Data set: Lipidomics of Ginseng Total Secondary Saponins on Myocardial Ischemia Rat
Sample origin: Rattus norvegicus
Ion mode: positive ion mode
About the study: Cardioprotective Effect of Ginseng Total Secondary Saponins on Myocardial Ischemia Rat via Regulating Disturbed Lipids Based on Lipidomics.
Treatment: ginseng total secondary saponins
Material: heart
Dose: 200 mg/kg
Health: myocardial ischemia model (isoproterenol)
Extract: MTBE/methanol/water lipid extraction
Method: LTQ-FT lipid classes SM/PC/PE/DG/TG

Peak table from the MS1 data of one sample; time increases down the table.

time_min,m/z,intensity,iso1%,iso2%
2.95,608.385,2.9e3,-,-
3.42,809.621,5.3e3,43,-
3.49,927.661,9.9e3,-,-
3.49,453.343,5.1e3,-,-
3.93,415.169,3.7e3,-,-
4.00,809.622,1.1e3,-,-
4.33,927.661,1.9e3,-,-
4.59,809.746,3.9e3,-,-
4.80,696.537,1.5e3,-,-
4.95,927.660,2.2e3,-,-
4.95,793.598,1.4e3,-,-
5.02,696.537,1.8e3,-,-
5.13,793.597,2.0e3,-,-
5.20,570.930,3.1e3,-,-
5.20,503.048,2.4e3,-,-
5.49,696.536,2.2e3,-,-
5.65,406.353,4.4e3,-,-
5.72,820.237,2.3e3,-,-
5.76,752.249,4.0e3,49,-
5.94,783.426,1.0e4,-,-
5.94,785.423,4.9e3,-,-
5.98,696.537,2.2e3,-,-
6.08,489.214,1.7e3,-,-
6.10,720.223,2.6e3,-,-
6.12,594.160,2.9e3,-,-
6.14,793.598,1.9e3,-,-
6.17,788.211,1.3e3,-,-
6.33,427.325,2.4e3,-,-
6.37,426.321,4.4e3,-,-
6.39,667.102,3.3e3,-,-
6.60,680.317,8.2e3,-,-
6.60,685.271,7.1e3,-,-
6.62,696.537,4.6e3,-,-
6.70,669.214,3.0e3,-,-
6.74,468.309,8.1e3,-,-
6.79,585.259,3.0e3,-,-
6.81,647.233,1.0e4,30,-
6.81,603.252,2.5e3,-,-
6.82,626.254,8.7e3,-,-
6.93,428.337,5.0e3,-,-
